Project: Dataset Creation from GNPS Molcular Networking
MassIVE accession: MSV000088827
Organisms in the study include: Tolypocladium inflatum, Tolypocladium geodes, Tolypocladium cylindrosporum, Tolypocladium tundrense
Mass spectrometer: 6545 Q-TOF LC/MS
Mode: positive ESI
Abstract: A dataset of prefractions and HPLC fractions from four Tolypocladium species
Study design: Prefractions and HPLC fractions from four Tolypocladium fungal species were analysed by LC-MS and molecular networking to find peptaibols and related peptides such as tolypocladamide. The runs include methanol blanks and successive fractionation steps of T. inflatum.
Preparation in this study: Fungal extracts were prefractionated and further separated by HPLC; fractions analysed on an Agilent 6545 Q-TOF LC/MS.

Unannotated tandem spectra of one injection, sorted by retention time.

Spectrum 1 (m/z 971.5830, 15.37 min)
**Main peaks (over 10%)** 59.0376, 259.1645, 444.2347, 529.2770, 647.3949, 693.3992, 719.4000, 720.4056, 916.5182, 971.5790

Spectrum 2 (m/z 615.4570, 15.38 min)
**Main peaks (over 10%)** 115.0746, 123.0414, 185.1546, 290.0981, 334.2404, 335.2194, 337.2419, 381.2985, 615.4575
**Other peaks (up to 10%)** 313.2656

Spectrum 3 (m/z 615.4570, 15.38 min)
**Main peaks (over 10%)** 55.0409, 86.0595, 120.0428, 144.0772, 306.2809, 308.2902, 308.3174, 316.2248, 334.2305, 335.2387

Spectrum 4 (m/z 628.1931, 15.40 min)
**Main peaks (over 10%)** 184.8412, 264.2701, 281.0508, 355.0711, 357.0735, 358.0614, 371.0993, 372.1032, 374.1003, 429.0870

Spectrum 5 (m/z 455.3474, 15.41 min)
**Main peaks (over 10%)** 81.0683, 84.0890, 87.0238, 137.0547, 195.0572, 261.1715, 329.2467, 352.1498, 455.3500
**Other peaks (up to 10%)** 221.1516

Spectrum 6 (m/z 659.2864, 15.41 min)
**Main peaks (over 10%)** 211.1491, 285.1830, 352.3379, 410.1876, 551.3690, 571.3498, 599.3447, 607.3854, 645.3879, 659.2811

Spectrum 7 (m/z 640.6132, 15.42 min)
**Main peaks (over 10%)** 199.1097, 221.1364, 312.2935, 336.3452, 640.6149
**Other peaks (up to 10%)** 155.1084, 200.9881, 552.4695, 590.4032, 607.5634

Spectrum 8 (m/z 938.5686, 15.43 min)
**Main peaks (over 10%)** 438.8167, 875.5670, 938.5721
**Other peaks (up to 10%)** 875.6183, 923.6008

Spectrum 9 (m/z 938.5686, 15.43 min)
**Main peaks (over 10%)** 115.0755, 175.1309, 558.1055, 603.0427, 622.4483, 625.3386, 661.3140, 748.4616, 896.3593, 938.5689

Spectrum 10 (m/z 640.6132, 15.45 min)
**Main peaks (over 10%)** 308.2913, 335.3409, 342.3072, 640.6107
**Other peaks (up to 10%)** 57.0333, 98.0579, 341.3017, 403.1664, 512.3774, 608.6085

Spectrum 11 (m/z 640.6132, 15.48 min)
**Main peaks (over 10%)** 74.0960, 333.3223, 341.2984, 368.2501, 549.3301, 626.4615, 640.6120
**Other peaks (up to 10%)** 161.1168, 358.3064, 521.4393

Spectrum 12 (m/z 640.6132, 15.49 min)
**Main peaks (over 10%)** 59.0478, 81.0679, 95.0857, 308.2924, 310.3019, 333.3255, 334.3283, 335.3407, 336.3471, 376.3602

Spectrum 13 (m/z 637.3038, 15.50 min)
**Main peaks (over 10%)** 57.0329, 109.0429, 241.1975, 312.2699, 328.3404, 442.3026, 469.1171, 581.2369, 582.2363, 637.3022

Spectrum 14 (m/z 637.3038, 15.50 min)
**Main peaks (over 10%)** 57.0700, 164.1144, 255.2356, 333.3218, 335.3417, 338.0250, 393.0890, 416.1494, 581.2457, 582.2466

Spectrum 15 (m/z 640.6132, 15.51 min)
**Main peaks (over 10%)** 147.1171, 243.1184, 399.2441, 607.5610, 640.6112
**Other peaks (up to 10%)** 305.2964, 340.0274, 396.2040, 489.2049, 573.0800

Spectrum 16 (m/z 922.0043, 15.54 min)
**Main peaks (over 10%)** 175.9912, 874.0049, 922.0014
**Other peaks (up to 10%)** 179.8256, 217.1479

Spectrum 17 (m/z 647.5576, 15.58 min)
**Main peaks (over 10%)** 647.5599
**Other peaks (up to 10%)** 369.3540, 441.3621

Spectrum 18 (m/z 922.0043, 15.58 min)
**Main peaks (over 10%)** 922.0036
**Other peaks (up to 10%)** 159.0989, 215.1206, 620.3516, 785.6637

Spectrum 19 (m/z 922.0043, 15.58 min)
**Main peaks (over 10%)** 85.0646, 117.0909, 155.0667, 291.9398, 922.0059
**Other peaks (up to 10%)** 127.1142, 184.1370, 451.9507, 791.0004, 905.7974

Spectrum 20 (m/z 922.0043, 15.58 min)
**Main peaks (over 10%)** 59.0320, 97.0635, 147.9486, 449.9640, 452.9483, 563.9648, 565.9621, 583.1537, 677.9707, 922.0089

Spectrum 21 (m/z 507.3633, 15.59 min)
**Main peaks (over 10%)** 121.0486, 229.2341, 293.1674, 389.2653, 507.3636
**Other peaks (up to 10%)** 287.1818, 325.1669, 340.0536, 452.2162, 489.4431

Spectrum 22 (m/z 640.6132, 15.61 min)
**Main peaks (over 10%)** 101.0579, 155.0981, 177.1078, 335.3415, 640.6135
**Other peaks (up to 10%)** 89.0567, 297.1244, 341.3034, 467.3495

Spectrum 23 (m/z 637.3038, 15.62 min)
**Main peaks (over 10%)** 239.2404, 291.2124, 469.1168, 489.3282, 530.3667, 580.2319, 581.2386, 582.2488, 637.3050
**Other peaks (up to 10%)** 597.2876

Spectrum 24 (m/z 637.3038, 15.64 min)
**Main peaks (over 10%)** 57.0689, 59.0503, 147.1143, 197.1537, 243.2044, 335.3419, 469.1167, 525.1824, 536.9638, 553.3035

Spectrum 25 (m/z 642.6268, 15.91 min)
**Main peaks (over 10%)** 168.1381, 446.7138, 642.6283
**Other peaks (up to 10%)** 83.0851, 99.1182, 113.0568, 309.2837, 335.3403, 414.2670, 498.3736

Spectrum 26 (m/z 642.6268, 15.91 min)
**Main peaks (over 10%)** 59.0484, 335.3410, 337.3481, 642.6273
**Other peaks (up to 10%)** 219.0841, 301.2137, 308.2883, 336.3472, 488.9595, 489.1741

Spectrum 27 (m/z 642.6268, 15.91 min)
**Main peaks (over 10%)** 308.2952, 335.3421, 336.3426
**Other peaks (up to 10%)** 95.0830, 97.0733, 112.1007, 131.0825, 269.1306, 296.3284, 309.2966

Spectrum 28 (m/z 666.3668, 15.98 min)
**Main peaks (over 10%)** 113.0949, 312.2217, 565.2457, 621.3109, 622.3096, 623.3136, 666.3638
**Other peaks (up to 10%)** 215.1433, 244.9935, 566.2436

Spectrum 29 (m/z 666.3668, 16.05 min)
**Main peaks (over 10%)** 621.3080, 622.3098, 623.3157, 666.3666
**Other peaks (up to 10%)** 213.1639, 335.1780, 372.2636, 565.2540, 566.2505, 622.8498

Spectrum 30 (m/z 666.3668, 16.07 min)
**Main peaks (over 10%)** 85.0998, 279.1129, 325.2298, 621.3075, 622.3126, 623.3137, 666.3648
**Other peaks (up to 10%)** 343.3153, 450.8160, 565.2455

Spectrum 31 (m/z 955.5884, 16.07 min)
**Main peaks (over 10%)** 955.5870
**Other peaks (up to 10%)** 93.0280, 524.7834, 755.5479, 910.4992, 940.9729

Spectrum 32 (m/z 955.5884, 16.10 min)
**Main peaks (over 10%)** 955.5879
**Other peaks (up to 10%)** 309.2820, 371.2203, 391.2406, 459.2413, 580.1786, 854.7578, 939.1046

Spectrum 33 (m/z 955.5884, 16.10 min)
**Main peaks (over 10%)** 955.5867
**Other peaks (up to 10%)** 84.0795, 95.0858, 202.1419, 260.1717, 370.2039, 444.2420, 503.3250, 522.7033, 603.1846

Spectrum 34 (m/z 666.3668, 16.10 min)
**Main peaks (over 10%)** 216.1463, 217.1955, 279.1132, 335.1759, 384.2774, 509.1822, 621.2702, 621.3080, 622.3162, 666.3675

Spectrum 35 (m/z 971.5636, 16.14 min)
**Main peaks (over 10%)** 367.1535, 971.5628
**Other peaks (up to 10%)** 512.8500, 678.4282, 902.5893, 912.5556

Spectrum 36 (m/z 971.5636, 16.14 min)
**Main peaks (over 10%)** 104.0761, 281.0739, 422.2309, 466.3290, 552.3987, 573.3208, 597.4049, 734.4282, 941.5846, 971.5659

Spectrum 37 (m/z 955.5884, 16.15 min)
**Main peaks (over 10%)** 281.1815, 955.5891
**Other peaks (up to 10%)** 117.0878, 161.1142, 443.2410, 666.4620, 706.8875, 779.6017

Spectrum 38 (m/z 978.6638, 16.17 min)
**Main peaks (over 10%)** 199.0939, 581.3417, 606.3751, 717.4609, 807.9849, 913.4987, 935.5833, 964.5978, 964.8842, 978.6613

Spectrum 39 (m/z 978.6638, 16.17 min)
**Main peaks (over 10%)** 86.0606, 103.0730, 115.0733, 259.1684, 260.1715, 434.2397, 527.3042, 539.2061, 639.4185, 880.7570

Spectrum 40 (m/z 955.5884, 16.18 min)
**Main peaks (over 10%)** 955.5877
**Other peaks (up to 10%)** 531.8780, 559.4188, 703.4105, 896.5579, 941.5792

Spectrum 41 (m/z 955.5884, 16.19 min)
**Main peaks (over 10%)** 955.5898
**Other peaks (up to 10%)** 219.1774, 259.1725, 313.2905, 369.2011, 584.4283, 608.2938, 647.3921, 703.4193, 896.5650

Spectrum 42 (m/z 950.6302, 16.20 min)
**Main peaks (over 10%)** 171.0990, 259.1703, 260.1707, 859.5092, 950.6358
**Other peaks (up to 10%)** 490.4897, 638.4231, 747.4036, 841.5157, 859.5439

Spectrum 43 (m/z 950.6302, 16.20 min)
**Main peaks (over 10%)** 259.1686, 260.1693, 639.4178
**Other peaks (up to 10%)** 73.0651, 161.1344, 210.1497, 415.1720, 458.6988, 786.4822, 889.5142

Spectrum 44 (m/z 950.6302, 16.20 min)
**Main peaks (over 10%)** 107.0497, 109.0271, 203.1062, 204.1002, 259.1677, 260.1712, 267.1253, 528.2953, 584.3379, 701.4123

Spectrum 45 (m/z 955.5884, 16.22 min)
**Main peaks (over 10%)** 955.5875
**Other peaks (up to 10%)** 537.3018, 618.3318, 832.0312, 906.5504

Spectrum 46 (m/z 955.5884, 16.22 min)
**Main peaks (over 10%)** 219.1757, 259.2419, 459.2339, 598.5733, 645.4138, 677.3994, 678.3955, 693.3994, 704.4250, 955.5886

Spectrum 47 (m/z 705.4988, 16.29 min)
**Main peaks (over 10%)** 70.0734, 71.0844, 161.1135, 252.2299, 299.1767, 453.2105, 528.4763, 547.4831, 579.3590, 705.4999

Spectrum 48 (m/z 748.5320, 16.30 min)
**Main peaks (over 10%)** 93.0673, 114.0892, 185.0405, 318.2397, 328.0767, 368.3782, 380.1309, 579.3586, 706.2482, 748.5253

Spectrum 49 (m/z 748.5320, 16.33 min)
**Main peaks (over 10%)** 102.0676, 114.0905, 178.9597, 219.1155, 234.1012, 327.0755, 434.3799, 496.3194, 497.3320, 748.5261

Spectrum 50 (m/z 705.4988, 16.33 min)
**Main peaks (over 10%)** 365.1786, 510.4619, 579.3556, 634.4908, 705.5012
**Other peaks (up to 10%)** 57.0686, 252.2346, 348.2984, 546.4843, 579.3847

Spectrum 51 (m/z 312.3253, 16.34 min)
**Main peaks (over 10%)** 146.0821, 269.1141, 273.0532, 312.3280
**Other peaks (up to 10%)** 69.0696, 240.0692, 297.1304

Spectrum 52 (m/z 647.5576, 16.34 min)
**Main peaks (over 10%)** 223.1244, 269.1734, 547.4016, 596.4387, 630.3141, 647.5595
**Other peaks (up to 10%)** 258.1288, 518.3565, 526.4758, 632.4145

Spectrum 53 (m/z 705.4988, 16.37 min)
**Main peaks (over 10%)** 528.4733, 579.3563, 705.5013
**Other peaks (up to 10%)** 147.1169, 237.9956, 274.2463, 276.2630, 530.4932, 564.7653, 644.4131

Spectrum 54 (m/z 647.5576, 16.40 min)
**Main peaks (over 10%)** 59.0506, 89.0583, 365.2246, 429.2410, 471.2945, 497.7592, 532.3593, 563.4117, 647.5576
**Other peaks (up to 10%)** 328.1754

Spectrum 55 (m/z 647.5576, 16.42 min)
**Main peaks (over 10%)** 59.0482, 199.1446, 315.1974, 367.2409, 492.6773, 515.0714, 576.1783, 647.5560
**Other peaks (up to 10%)** 417.1711, 494.3449

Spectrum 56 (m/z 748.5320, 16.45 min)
**Main peaks (over 10%)** 83.0835, 114.0884, 748.5291
**Other peaks (up to 10%)** 124.0804, 137.0567, 354.1756, 390.8010, 412.2977, 447.2716, 476.2943

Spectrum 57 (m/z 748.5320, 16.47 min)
**Main peaks (over 10%)** 81.0676, 173.1177, 399.2385, 600.3771, 613.7310, 705.5007, 706.4937, 708.4813, 708.5153, 748.5323

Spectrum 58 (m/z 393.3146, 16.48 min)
**Main peaks (over 10%)** 95.0865, 311.2267, 393.3148
**Other peaks (up to 10%)** 137.0938, 159.0766, 188.1063, 241.1550, 289.2513, 375.3017, 376.3256

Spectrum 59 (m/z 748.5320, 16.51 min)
**Main peaks (over 10%)** 202.1272, 468.3350, 705.4668, 705.4997, 706.4992, 748.5308
**Other peaks (up to 10%)** 255.8502, 363.2539

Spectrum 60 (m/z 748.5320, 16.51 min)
**Main peaks (over 10%)** 81.0684, 89.0597, 114.0908, 579.3600, 663.5228, 706.5018, 748.5280
**Other peaks (up to 10%)** 73.0265, 705.4940, 734.4321
